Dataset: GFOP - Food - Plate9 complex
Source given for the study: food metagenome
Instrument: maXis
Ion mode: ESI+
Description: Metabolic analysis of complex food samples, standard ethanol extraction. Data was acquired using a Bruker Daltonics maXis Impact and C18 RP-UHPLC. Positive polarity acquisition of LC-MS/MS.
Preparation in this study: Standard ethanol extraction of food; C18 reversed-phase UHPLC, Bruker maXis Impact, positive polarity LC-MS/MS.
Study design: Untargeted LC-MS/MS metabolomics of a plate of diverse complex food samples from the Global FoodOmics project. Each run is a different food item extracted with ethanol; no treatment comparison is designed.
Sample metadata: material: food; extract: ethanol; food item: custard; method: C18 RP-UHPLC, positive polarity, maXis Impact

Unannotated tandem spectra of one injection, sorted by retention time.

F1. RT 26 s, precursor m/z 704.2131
MZ <- c(145.0494, 163.0601, 200.0453, 203.0535, 272.0671, 281.0705, 325.1133, 362.0973, 365.1065, 366.1114)
ab <- c(6, 9, 3, 4, 7, 16, 4, 22, 100, 11)

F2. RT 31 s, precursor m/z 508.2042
MZ <- c(103.0542, 120.0807, 121.0834, 131.0488, 149.0614, 166.0862, 167.0908, 279.0406, 321.0489, 347.0942)
ab <- c(2, 91, 7, 5, 5, 100, 13, 2, 4, 2)

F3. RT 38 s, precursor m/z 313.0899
MZ <- c(105.0334, 129.1047, 149.0615, 150.0630, 151.0353, 185.0461, 285.0923, 313.0891)
ab <- c(19, 5, 53, 9, 12, 6, 5, 100)

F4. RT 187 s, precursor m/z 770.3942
MZ <- c(157.0966, 185.0927, 185.1666, 213.1594, 245.1125, 342.1663, 343.1700, 429.1994, 430.1992, 770.3918)
ab <- c(4, 5, 7, 8, 25, 100, 20, 18, 4, 17)

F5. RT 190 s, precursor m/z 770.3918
MZ <- c(185.0919, 185.1647, 213.1617, 245.1151, 342.1666, 343.1684, 427.1336, 429.1948, 429.2360, 770.3889)
ab <- c(6, 9, 5, 20, 100, 18, 4, 16, 7, 15)

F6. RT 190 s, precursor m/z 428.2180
MZ <- c(110.0698, 217.1198, 235.1183, 266.1258, 269.1046, 271.0606, 324.6551, 363.1765, 380.1762, 397.1624)
ab <- c(11, 10, 7, 7, 15, 100, 6, 9, 12, 12)

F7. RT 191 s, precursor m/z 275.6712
MZ <- c(70.0651, 72.0829, 119.0496, 136.0751, 137.0775, 143.0831, 180.1026, 185.1050, 189.0549, 239.1506)
ab <- c(16, 14, 12, 100, 12, 12, 10, 24, 13, 66)

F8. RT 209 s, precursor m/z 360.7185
MZ <- c(70.0659, 84.0817, 129.1019, 136.0766, 210.1622, 230.1500, 254.1522, 256.1669, 279.1364, 329.2212)
ab <- c(15, 12, 100, 17, 11, 39, 12, 14, 15, 30)

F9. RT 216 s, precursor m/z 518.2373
MZ <- c(185.1654, 271.0610, 381.6716, 382.1738, 395.6716, 396.1700, 473.7311, 509.7229, 510.2248, 518.2380)
ab <- c(38, 100, 65, 35, 74, 33, 46, 57, 46, 54)

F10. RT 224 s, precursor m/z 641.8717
MZ <- c(130.0499, 147.0760, 173.1288, 201.1249, 216.0969, 216.1356, 227.1022, 244.1299, 245.1319, 503.2446)
ab <- c(3, 20, 14, 5, 4, 3, 5, 100, 12, 3)

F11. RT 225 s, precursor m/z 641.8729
MZ <- c(147.0764, 173.1262, 185.0413, 201.1234, 216.1366, 227.1028, 244.1299, 245.1303, 333.0953, 337.1049)
ab <- c(21, 14, 6, 9, 7, 8, 100, 11, 29, 6)

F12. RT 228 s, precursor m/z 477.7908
MZ <- c(84.0444, 86.0975, 242.1560, 271.0589, 300.1853, 303.0502, 304.0536, 327.2154, 386.2516, 414.2473)
ab <- c(9, 12, 15, 6, 5, 100, 14, 11, 6, 8)

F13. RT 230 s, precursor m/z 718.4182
MZ <- c(169.1344, 185.1643, 197.1285, 213.1593, 226.1201, 244.1292, 425.2541, 514.2797, 524.3205, 612.3423)
ab <- c(34, 21, 18, 19, 14, 100, 12, 17, 13, 15)

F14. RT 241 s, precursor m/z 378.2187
MZ <- c(70.0668, 86.0972, 101.0700, 115.0848, 143.1186, 198.1242, 226.1186, 227.1223, 258.1066, 355.1642)
ab <- c(14, 61, 12, 25, 100, 51, 85, 14, 15, 32)

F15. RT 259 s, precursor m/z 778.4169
MZ <- c(136.0755, 169.1324, 181.0989, 258.1079, 292.1310, 421.1725, 568.3336, 568.8391, 769.4297, 778.4185)
ab <- c(88, 26, 45, 20, 100, 60, 36, 19, 21, 51)

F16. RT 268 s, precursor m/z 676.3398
MZ <- c(70.0649, 181.0985, 201.1043, 217.1353, 226.1541, 245.1302, 263.1393, 264.1410, 326.1731, 376.1674)
ab <- c(11, 14, 15, 18, 24, 10, 100, 14, 11, 14)

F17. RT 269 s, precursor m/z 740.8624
MZ <- c(185.0904, 217.1346, 226.1553, 233.0960, 245.1280, 261.0924, 263.1389, 264.1418, 611.3235, 714.3810)
ab <- c(13, 23, 20, 21, 14, 10, 100, 16, 10, 18)

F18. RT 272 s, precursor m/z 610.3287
MZ <- c(136.0759, 155.0805, 183.1494, 185.1666, 213.0873, 213.1593, 217.1351, 230.1135, 337.2242, 365.2181)
ab <- c(14, 13, 12, 19, 15, 16, 11, 100, 24, 20)

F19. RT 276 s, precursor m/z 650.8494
MZ <- c(173.1284, 183.1509, 201.1232, 213.0869, 230.1148, 231.1170, 252.1352, 300.1935, 337.2226, 365.2185)
ab <- c(25, 13, 45, 21, 100, 13, 13, 30, 39, 25)

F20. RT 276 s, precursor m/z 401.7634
MZ <- c(110.0718, 166.0627, 178.1355, 223.1559, 229.1541, 234.1237, 251.1510, 252.1537, 364.2347, 376.1992)
ab <- c(42, 25, 17, 52, 21, 19, 100, 14, 28, 17)

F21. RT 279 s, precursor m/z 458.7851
MZ <- c(70.0670, 110.0712, 223.1562, 229.1541, 230.1593, 233.1384, 251.1495, 347.1842, 365.1927, 366.1926)
ab <- c(21, 70, 28, 64, 20, 22, 26, 42, 100, 16)

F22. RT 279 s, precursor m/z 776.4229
MZ <- c(230.1127, 245.1135, 246.1170, 296.1980, 331.1613, 395.2651, 455.2645, 583.3250, 707.4103, 725.4197)
ab <- c(21, 100, 13, 16, 26, 13, 14, 38, 16, 28)

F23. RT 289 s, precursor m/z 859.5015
MZ <- c(169.1340, 197.1292, 230.1142, 258.1088, 441.3076, 730.9515, 731.4534, 850.4976, 850.9989, 859.5022)
ab <- c(24, 19, 30, 39, 23, 36, 33, 28, 27, 100)

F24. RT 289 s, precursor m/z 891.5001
MZ <- c(136.0751, 292.1280, 342.2395, 421.1721, 681.4211, 878.4770, 878.9846, 889.4695, 889.9683, 891.4954)
ab <- c(56, 100, 35, 52, 30, 61, 28, 42, 55, 56)

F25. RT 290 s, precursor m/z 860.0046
MZ <- c(169.1339, 197.1290, 230.1142, 258.1086, 615.8713, 730.9517, 731.4530, 850.4973, 850.9985, 860.0040)
ab <- c(44, 32, 47, 61, 33, 45, 36, 39, 37, 100)

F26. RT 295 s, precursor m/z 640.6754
MZ <- c(136.0756, 137.0794, 147.0462, 169.1333, 181.0965, 202.0875, 258.1076, 275.1023, 292.1302, 421.1737)
ab <- c(100, 13, 7, 13, 38, 6, 5, 8, 19, 10)

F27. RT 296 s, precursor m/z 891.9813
MZ <- c(227.1036, 230.1114, 296.1971, 326.1708, 331.1635, 475.2232, 583.3244, 707.4099, 725.4199, 726.4243)
ab <- c(79, 46, 45, 67, 47, 97, 85, 48, 100, 52)

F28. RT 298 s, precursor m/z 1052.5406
MZ <- c(227.1035, 326.1719, 491.2513, 492.2531, 562.3020, 570.2929, 735.3728, 736.3773, 806.4115, 1052.5471)
ab <- c(30, 40, 100, 37, 21, 26, 92, 42, 26, 66)

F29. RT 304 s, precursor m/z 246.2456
MZ <- c(70.0670, 88.0761, 106.0852, 228.2356, 246.2455)
ab <- c(5, 12, 6, 29, 100)

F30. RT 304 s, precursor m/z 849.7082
MZ <- c(120.0825, 244.1315, 245.1354, 251.1533, 278.1522, 341.1865, 342.1885, 365.1971, 395.2329, 478.2816)
ab <- c(13, 39, 8, 9, 7, 100, 25, 27, 10, 20)

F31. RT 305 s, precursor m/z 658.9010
MZ <- c(188.0744, 205.1019, 211.1492, 251.1555, 292.1349, 324.2350, 336.2238, 364.2416, 376.2084, 574.3829)
ab <- c(71, 59, 51, 100, 60, 24, 22, 93, 26, 62)

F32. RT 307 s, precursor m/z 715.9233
MZ <- c(159.0944, 188.0741, 205.1011, 211.1479, 292.1354, 365.2009, 393.2429, 478.2863, 688.4265, 689.4291)
ab <- c(22, 60, 62, 26, 62, 100, 32, 70, 54, 22)

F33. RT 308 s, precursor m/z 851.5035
MZ <- c(169.1364, 211.1474, 231.1739, 338.1403, 341.1875, 409.2141, 437.2108, 438.2127, 441.3138, 550.2940)
ab <- c(63, 34, 64, 62, 46, 60, 100, 25, 38, 37)

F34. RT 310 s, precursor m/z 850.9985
MZ <- c(169.1356, 231.1730, 244.1326, 338.1382, 341.1862, 342.1874, 365.1986, 409.2131, 437.2080, 478.2824)
ab <- c(26, 24, 43, 23, 100, 22, 34, 24, 46, 22)

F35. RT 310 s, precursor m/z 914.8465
MZ <- c(227.1071, 326.1748, 340.1673, 453.2493, 475.2279, 583.3308, 584.3348, 638.3571, 653.3689, 654.3709)
ab <- c(54, 47, 29, 46, 100, 84, 37, 37, 70, 29)

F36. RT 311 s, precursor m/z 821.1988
MZ <- c(120.0822, 166.0631, 223.1566, 244.1313, 251.1544, 341.1876, 342.1884, 364.2374, 395.2345, 526.2723)
ab <- c(16, 15, 10, 45, 56, 100, 18, 33, 9, 10)

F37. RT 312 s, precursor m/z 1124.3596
MZ <- c(227.1050, 296.1996, 326.1749, 475.2264, 476.2281, 583.3288, 584.3276, 638.3552, 1032.6210, 1057.5365)
ab <- c(46, 23, 55, 100, 31, 91, 37, 34, 22, 33)

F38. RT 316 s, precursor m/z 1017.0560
MZ <- c(201.1254, 227.1045, 300.1933, 326.1722, 455.2672, 475.2221, 476.2310, 583.3246, 584.3278, 638.3546)
ab <- c(34, 54, 51, 48, 34, 100, 28, 83, 39, 27)

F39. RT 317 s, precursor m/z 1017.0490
MZ <- c(201.1234, 227.1040, 249.1277, 300.1932, 326.1700, 455.2632, 475.2240, 583.3232, 638.3530, 908.4874)
ab <- c(49, 69, 33, 76, 44, 34, 100, 88, 33, 30)

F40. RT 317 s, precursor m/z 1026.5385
MZ <- c(136.0760, 173.1278, 201.1244, 217.1339, 300.1934, 301.1965, 340.1584, 463.2592, 475.2199, 710.0315)
ab <- c(13, 37, 85, 13, 100, 13, 16, 23, 24, 13)

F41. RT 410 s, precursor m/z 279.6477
MZ <- c(104.1072, 112.9908, 124.9990, 131.0000, 133.0654, 149.0129, 180.9576, 184.0735, 189.0540, 216.9803)
ab <- c(52, 44, 48, 41, 76, 38, 45, 100, 46, 48)

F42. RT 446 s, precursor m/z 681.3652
MZ <- c(184.0740, 519.3113, 520.3161, 521.3185, 681.3632)
ab <- c(13, 100, 34, 5, 3)

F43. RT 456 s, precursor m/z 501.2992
MZ <- c(195.0034, 308.9469, 341.3083, 342.3105, 381.2955, 443.2548, 461.2646, 462.2662, 477.2266, 495.2405)
ab <- c(13, 10, 38, 6, 4, 8, 100, 13, 15, 13)

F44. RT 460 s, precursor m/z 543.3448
MZ <- c(104.1078, 146.9819, 184.0732, 247.2043, 341.3060, 487.2809, 488.2817, 506.3582, 513.8123, 543.3477)
ab <- c(50, 14, 7, 9, 24, 100, 20, 14, 6, 11)

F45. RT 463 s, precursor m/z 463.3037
MZ <- c(156.0671, 184.0759, 294.3159, 312.3253, 463.3038)
ab <- c(3, 4, 13, 5, 100)

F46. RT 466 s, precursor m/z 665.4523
MZ <- c(184.0737, 185.0772, 540.0056, 622.0296, 623.0262, 665.4517)
ab <- c(100, 6, 4, 44, 4, 13)

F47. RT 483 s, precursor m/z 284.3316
MZ <- c(149.0109, 201.0583, 284.3329)
ab <- c(5, 17, 100)

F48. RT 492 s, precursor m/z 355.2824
MZ <- c(91.0536, 117.0737, 268.2995, 282.3173, 355.2823)
ab <- c(33, 3, 51, 4, 100)

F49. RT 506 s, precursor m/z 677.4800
MZ <- c(133.0842, 184.0740, 185.0780, 337.1024, 677.4820)
ab <- c(1, 61, 4, 2, 100)

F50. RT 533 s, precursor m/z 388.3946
MZ <- c(91.0553, 119.0867, 184.0761, 296.3315, 297.3375, 388.3943)
ab <- c(27, 5, 3, 72, 18, 100)

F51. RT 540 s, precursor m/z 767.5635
MZ <- c(184.0725, 339.2895, 395.2773, 396.2809, 397.2827, 625.5185, 626.5245, 627.5291)
ab <- c(3, 3, 100, 27, 4, 13, 6, 2)

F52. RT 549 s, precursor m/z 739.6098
MZ <- c(164.0118, 184.0741, 306.2800, 313.2753, 337.1070, 381.3002, 597.4847, 599.5040, 600.5103, 601.5146)
ab <- c(12, 26, 72, 26, 25, 61, 15, 100, 38, 14)

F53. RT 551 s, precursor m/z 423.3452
MZ <- c(355.2884, 365.1078, 421.3065, 423.3463)
ab <- c(4, 4, 5, 100)

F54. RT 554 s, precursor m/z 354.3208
MZ <- c(82.0647, 86.0964, 117.0727, 125.0001, 184.0737, 185.0764, 256.2594, 264.2681, 265.2681)
ab <- c(5, 11, 4, 18, 100, 5, 3, 48, 10)

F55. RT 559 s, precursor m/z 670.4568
MZ <- c(117.0906, 184.0746, 622.0277, 667.4035, 670.4548)
ab <- c(5, 7, 13, 6, 100)

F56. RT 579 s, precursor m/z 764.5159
MZ <- c(120.9659, 164.0089, 184.0727, 337.1037, 601.5201, 623.5041, 625.5200, 626.5217, 721.4749, 764.5231)
ab <- c(24, 65, 100, 51, 21, 42, 77, 28, 35, 72)

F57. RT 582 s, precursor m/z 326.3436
MZ <- c(88.0764, 130.1218, 284.2964, 285.2997, 326.3441)
ab <- c(6, 5, 10, 3, 100)

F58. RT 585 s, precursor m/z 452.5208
MZ <- c(270.3157, 408.4219, 413.2651, 452.5177)
ab <- c(6, 4, 5, 100)

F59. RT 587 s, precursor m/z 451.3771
MZ <- c(450.5025, 451.3769)
ab <- c(2, 100)

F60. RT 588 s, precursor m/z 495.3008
MZ <- c(494.4737, 494.5655, 495.2998, 495.5708)
ab <- c(1, 39, 100, 13)

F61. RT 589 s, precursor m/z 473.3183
MZ <- c(229.1030, 249.0668, 250.0770, 305.1291, 306.1349, 361.1934, 362.1965, 363.2041, 417.2596, 418.2572)
ab <- c(3, 24, 3, 55, 10, 100, 27, 3, 25, 4)

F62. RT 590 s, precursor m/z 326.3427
MZ <- c(74.0607, 184.0755, 236.2382, 261.8940, 284.2945, 285.2996, 286.3079, 324.3271, 326.3429)
ab <- c(6, 5, 4, 1, 16, 5, 2, 3, 100)

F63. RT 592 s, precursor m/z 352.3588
MZ <- c(83.0734, 100.0777, 184.0746, 264.2665, 310.3417, 352.3573)
ab <- c(7, 18, 23, 8, 7, 100)

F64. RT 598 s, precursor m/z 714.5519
MZ <- c(184.0735, 262.2531, 263.2578, 280.2658, 516.4793, 517.4790, 534.4882, 571.4743, 575.5043, 576.5095)
ab <- c(61, 100, 17, 13, 23, 11, 17, 13, 64, 25)

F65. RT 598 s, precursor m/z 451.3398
MZ <- c(282.2758, 451.3418)
ab <- c(19, 100)

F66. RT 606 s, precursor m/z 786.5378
MZ <- c(117.0914, 175.1344, 184.0730, 185.0771, 447.2934, 601.5161, 602.5247, 651.5276, 783.5771, 786.5381)
ab <- c(4, 4, 100, 10, 5, 25, 11, 5, 4, 86)

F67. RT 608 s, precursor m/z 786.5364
MZ <- c(164.0083, 184.0736, 185.0765, 505.3336, 601.5214, 602.5225, 603.5233, 783.5703, 784.5715, 786.5384)
ab <- c(3, 100, 11, 3, 22, 11, 4, 5, 5, 76)

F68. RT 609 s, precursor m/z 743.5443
MZ <- c(184.0729, 265.2527, 306.2807, 337.2757, 598.4890, 599.4963, 601.5190, 602.5210, 603.5264, 605.5527)
ab <- c(26, 5, 6, 4, 3, 9, 100, 41, 11, 5)

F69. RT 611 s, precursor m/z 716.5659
MZ <- c(184.0737, 264.2688, 272.2578, 282.2801, 518.4933, 536.5047, 537.5082, 554.5133, 555.5175, 575.5027)
ab <- c(35, 10, 13, 24, 10, 100, 48, 29, 10, 17)

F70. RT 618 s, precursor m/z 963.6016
MZ <- c(264.2700, 337.2761, 338.2746, 339.2830, 619.6189, 620.6386, 638.6495, 683.3621, 684.3624, 963.6021)
ab <- c(2, 3, 3, 1, 1, 2, 1, 4, 2, 100)

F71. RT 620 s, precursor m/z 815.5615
MZ <- c(184.0749, 264.2679, 265.2761, 278.2870, 389.2473, 505.3377, 563.3792, 632.6375, 813.5094, 815.5605)
ab <- c(23, 8, 3, 4, 4, 3, 5, 3, 4, 100)

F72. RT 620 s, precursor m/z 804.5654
MZ <- c(184.0737, 195.0879, 389.2532, 447.2917, 563.3744, 621.4213, 621.4838, 633.5063, 634.5085, 745.4823)
ab <- c(84, 15, 19, 15, 16, 17, 25, 100, 48, 15)

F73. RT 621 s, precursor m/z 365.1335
MZ <- c(144.1381, 203.0509, 365.1362)
ab <- c(100, 29, 26)

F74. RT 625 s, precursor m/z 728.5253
MZ <- c(146.9811, 184.0739, 337.2758, 363.2922, 523.4742, 585.4846, 589.5213, 590.5204, 669.4556, 728.5231)
ab <- c(9, 100, 24, 5, 5, 5, 36, 12, 7, 14)

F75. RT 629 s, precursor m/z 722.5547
MZ <- c(184.0741, 337.2740, 363.2885, 390.2831, 538.5195, 539.5250, 540.5302, 557.5380, 585.5024, 722.5535)
ab <- c(14, 6, 5, 2, 5, 12, 3, 3, 3, 100)

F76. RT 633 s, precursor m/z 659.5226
MZ <- c(184.0731, 355.2836, 377.2672, 381.2988, 411.3474, 437.3653, 521.4599, 522.4548, 543.4363, 659.5217)
ab <- c(5, 9, 6, 4, 4, 5, 11, 3, 6, 100)

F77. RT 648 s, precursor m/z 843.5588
MZ <- c(203.1273, 475.2919, 649.4186, 821.0557, 843.5563)
ab <- c(6, 6, 5, 6, 100)

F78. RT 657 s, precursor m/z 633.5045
MZ <- c(319.2180, 339.2904, 355.2843, 375.2514, 377.2648, 551.5034, 630.5850, 631.4163, 631.4890, 633.5049)
ab <- c(7, 5, 14, 5, 5, 8, 7, 6, 54, 100)

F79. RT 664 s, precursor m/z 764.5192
MZ <- c(164.0088, 313.2735, 341.3061, 354.2807, 623.5031, 624.5062, 625.5087, 627.5344, 628.5377, 762.5099)
ab <- c(4, 4, 4, 4, 100, 45, 12, 14, 4, 4)

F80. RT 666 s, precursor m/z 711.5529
MZ <- c(407.3185, 409.3310, 429.2995, 431.3194, 573.4867, 574.4932, 601.5269, 623.5038, 708.6098, 711.5524)
ab <- c(10, 8, 6, 10, 32, 9, 8, 6, 8, 100)

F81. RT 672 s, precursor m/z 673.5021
MZ <- c(184.0757, 293.2086, 319.2266, 320.2256, 381.3026, 419.2708, 557.4136, 585.4457, 671.4901, 673.5034)
ab <- c(7, 5, 9, 4, 6, 4, 8, 5, 18, 100)

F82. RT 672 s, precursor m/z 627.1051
MZ <- c(327.2533, 355.2804, 409.2635, 438.2864, 447.2887, 467.3171, 624.0336, 624.3757, 624.4259, 625.0351)
ab <- c(10, 12, 10, 9, 16, 12, 100, 11, 10, 14)

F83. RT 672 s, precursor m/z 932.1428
MZ <- c(157.1055, 157.1216, 175.1354, 389.2535, 563.3774, 621.4111, 679.4556, 930.1807, 930.6170, 932.1453)
ab <- c(3, 4, 3, 4, 4, 4, 6, 3, 37, 100)

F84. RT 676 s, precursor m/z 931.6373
MZ <- c(417.2464, 475.2870, 533.3327, 591.3707, 649.4138, 650.4125, 707.4555, 823.5450, 928.1442, 931.6276)
ab <- c(3, 5, 5, 4, 4, 4, 5, 4, 4, 100)

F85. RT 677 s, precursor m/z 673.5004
MZ <- c(319.2256, 320.2321, 321.2378, 337.2739, 355.2842, 445.2933, 585.4501, 586.4559, 587.4584, 673.5022)
ab <- c(14, 3, 4, 2, 6, 7, 8, 4, 3, 100)

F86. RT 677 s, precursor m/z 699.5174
MZ <- c(173.0807, 293.2126, 355.2837, 409.3372, 419.2748, 551.5006, 552.5022, 611.4619, 697.5064, 699.5159)
ab <- c(5, 10, 7, 6, 8, 9, 11, 9, 7, 100)

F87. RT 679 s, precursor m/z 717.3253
MZ <- c(265.2528, 293.1751, 549.4147, 550.4163, 551.4156, 573.4868, 574.4916, 575.5190, 577.5167, 578.5205)
ab <- c(10, 8, 100, 38, 8, 42, 16, 7, 68, 25)

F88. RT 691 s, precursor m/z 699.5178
MZ <- c(317.2079, 318.2092, 383.3187, 443.2775, 611.4647, 612.4695, 696.8057, 697.1435, 697.4739, 699.5168)
ab <- c(15, 4, 6, 9, 11, 3, 4, 8, 6, 100)

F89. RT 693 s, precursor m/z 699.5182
MZ <- c(291.1913, 317.2048, 319.2219, 563.4307, 611.4630, 639.4925, 696.8001, 697.1400, 697.4764, 699.5158)
ab <- c(12, 11, 8, 7, 12, 10, 12, 14, 10, 100)

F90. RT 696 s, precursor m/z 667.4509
MZ <- c(157.1044, 355.2842, 383.3174, 425.3272, 438.7874, 505.3396, 565.4886, 664.5292, 665.5397, 667.4514)
ab <- c(5, 11, 4, 4, 5, 5, 7, 5, 4, 100)

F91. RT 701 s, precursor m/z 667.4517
MZ <- c(383.3144, 389.2532, 409.2706, 438.2874, 447.2951, 475.2869, 505.3338, 565.4785, 621.4241, 667.4514)
ab <- c(5, 3, 5, 5, 3, 3, 3, 3, 3, 100)

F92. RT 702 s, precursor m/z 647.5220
MZ <- c(225.2202, 264.2683, 369.2990, 383.3181, 391.2854, 405.3000, 537.4894, 538.4910, 577.4396, 647.5220)
ab <- c(3, 3, 10, 8, 4, 4, 12, 5, 9, 100)

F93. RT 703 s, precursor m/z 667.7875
MZ <- c(351.2246, 355.2793, 389.2502, 409.2666, 438.2906, 447.2906, 505.3335, 563.3666, 621.4127, 667.7872)
ab <- c(4, 2, 3, 4, 3, 3, 3, 3, 3, 100)

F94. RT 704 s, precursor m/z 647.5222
MZ <- c(264.2675, 383.3216, 405.2966, 537.4883, 538.4955, 559.4677, 577.4459, 578.4518, 579.4556, 647.5213)
ab <- c(9, 14, 10, 9, 6, 7, 63, 28, 8, 100)

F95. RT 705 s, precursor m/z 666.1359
MZ <- c(355.2875, 409.7631, 447.2975, 496.2739, 505.3337, 551.3347, 554.3699, 664.5598)
ab <- c(32, 29, 45, 33, 53, 46, 30, 100)

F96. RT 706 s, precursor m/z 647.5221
MZ <- c(239.2384, 264.2711, 369.3031, 383.3202, 391.2855, 439.3708, 537.4884, 577.4431, 578.4480, 647.5214)
ab <- c(7, 9, 8, 10, 7, 9, 8, 75, 27, 100)

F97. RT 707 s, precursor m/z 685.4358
MZ <- c(553.3360, 685.4363)
ab <- c(1, 100)

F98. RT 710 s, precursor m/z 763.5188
MZ <- c(98.0722, 101.0714, 102.0740, 623.5020, 624.5095, 625.5143, 760.6210, 761.6332)
ab <- c(3, 100, 8, 24, 10, 3, 3, 5)

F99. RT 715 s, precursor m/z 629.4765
MZ <- c(327.2546, 349.2330, 407.3167, 408.3172, 429.2943, 519.4391, 520.4491, 541.4250, 563.4587, 629.4730)
ab <- c(9, 9, 8, 3, 4, 10, 3, 8, 14, 100)

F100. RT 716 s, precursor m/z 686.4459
MZ <- c(313.1996, 335.2618, 389.2480, 438.2889, 447.2964, 510.3171, 601.4783, 629.4752, 670.7835, 686.4516)
ab <- c(5, 5, 7, 7, 5, 7, 5, 7, 7, 100)

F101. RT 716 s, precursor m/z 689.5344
MZ <- c(335.2563, 601.4794, 629.4810, 686.1187, 686.4484, 686.7982, 687.1353, 687.4664, 687.8013, 689.5334)
ab <- c(6, 6, 5, 22, 50, 80, 100, 61, 31, 60)

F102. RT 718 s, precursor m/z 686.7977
MZ <- c(321.2438, 380.2470, 389.2590, 438.2978, 447.3053, 467.3158, 615.4911, 621.4206, 670.8046, 686.7993)
ab <- c(3, 2, 3, 3, 3, 3, 4, 3, 3, 100)

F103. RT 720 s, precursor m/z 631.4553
MZ <- c(90.9767, 563.4632, 564.4683, 565.4679, 629.4130, 629.4725)
ab <- c(7, 100, 45, 10, 4, 29)

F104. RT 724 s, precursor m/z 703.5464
MZ <- c(184.0739, 293.2065, 321.2414, 322.2431, 475.3412, 559.4339, 587.4662, 690.1326, 701.5306, 703.5494)
ab <- c(7, 5, 12, 4, 3, 4, 6, 3, 42, 100)

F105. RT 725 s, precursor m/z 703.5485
MZ <- c(184.0739, 293.2072, 321.2398, 322.2417, 383.3197, 411.3488, 475.3454, 587.4669, 701.5291, 703.5486)
ab <- c(5, 4, 11, 3, 3, 4, 7, 7, 27, 100)

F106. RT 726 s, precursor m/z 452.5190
MZ <- c(228.2353, 256.2612)
ab <- c(87, 100)

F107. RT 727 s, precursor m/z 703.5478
MZ <- c(184.0725, 293.2102, 321.2410, 383.3145, 447.3098, 475.3376, 587.4676, 588.4683, 701.5347, 703.5480)
ab <- c(3, 6, 8, 3, 3, 6, 8, 4, 10, 100)

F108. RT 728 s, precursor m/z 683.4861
MZ <- c(380.2438, 383.3108, 615.4955, 616.4992, 617.4949, 681.2723, 681.5024)
ab <- c(4, 6, 100, 38, 7, 4, 15)

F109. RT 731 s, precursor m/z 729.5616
MZ <- c(184.0720, 293.2087, 321.2360, 447.3069, 613.4805, 641.5096, 661.5391, 662.5434, 727.5490, 729.5638)
ab <- c(4, 8, 5, 6, 4, 5, 21, 8, 7, 100)

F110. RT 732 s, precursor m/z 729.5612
MZ <- c(184.0770, 293.2084, 321.2418, 409.3329, 447.3089, 641.5146, 661.5416, 662.5429, 727.5575, 729.5652)
ab <- c(3, 5, 9, 3, 8, 5, 16, 7, 6, 100)

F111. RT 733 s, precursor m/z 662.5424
MZ <- c(155.1438, 383.3172, 411.3474, 439.3742, 461.3592, 467.4116, 489.3889, 517.4237, 523.4758, 662.5416)
ab <- c(9, 13, 13, 14, 11, 13, 11, 9, 6, 100)

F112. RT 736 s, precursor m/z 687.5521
MZ <- c(383.3201, 384.3193, 465.3972, 493.4214, 521.4623, 685.4348, 687.5505)
ab <- c(13, 7, 6, 5, 8, 27, 100)

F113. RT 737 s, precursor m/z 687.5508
MZ <- c(383.3134, 405.2993, 460.3556, 465.3971, 467.4201, 487.3769, 493.4201, 494.4289, 685.4315, 687.5521)
ab <- c(9, 7, 4, 7, 4, 5, 6, 5, 24, 100)

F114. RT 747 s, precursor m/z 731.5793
MZ <- c(184.0722, 319.2251, 321.2414, 405.3010, 411.3467, 643.5327, 661.5430, 662.5381, 729.5656, 731.5793)
ab <- c(12, 12, 8, 6, 8, 7, 19, 11, 100, 95)

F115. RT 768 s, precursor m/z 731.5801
MZ <- c(184.0735, 321.2386, 322.2397, 475.3430, 615.4953, 729.5516, 731.5795)
ab <- c(7, 10, 3, 8, 8, 8, 100)

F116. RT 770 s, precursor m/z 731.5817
MZ <- c(184.0706, 293.2055, 321.2425, 411.3479, 475.3378, 476.3371, 615.4982, 616.5154, 729.5568, 731.5782)
ab <- c(4, 5, 12, 5, 6, 3, 5, 2, 7, 100)

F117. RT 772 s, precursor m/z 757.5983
MZ <- c(184.0769, 321.2413, 437.3593, 475.3445, 476.3503, 641.5196, 687.5328, 755.4490, 755.5799, 757.5959)
ab <- c(8, 7, 4, 10, 4, 5, 5, 21, 7, 100)

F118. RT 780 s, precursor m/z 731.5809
MZ <- c(184.0763, 293.2131, 321.2392, 411.3570, 447.3078, 475.3380, 579.5381, 727.9776, 729.5660, 731.5806)
ab <- c(6, 4, 15, 4, 4, 3, 3, 4, 8, 100)
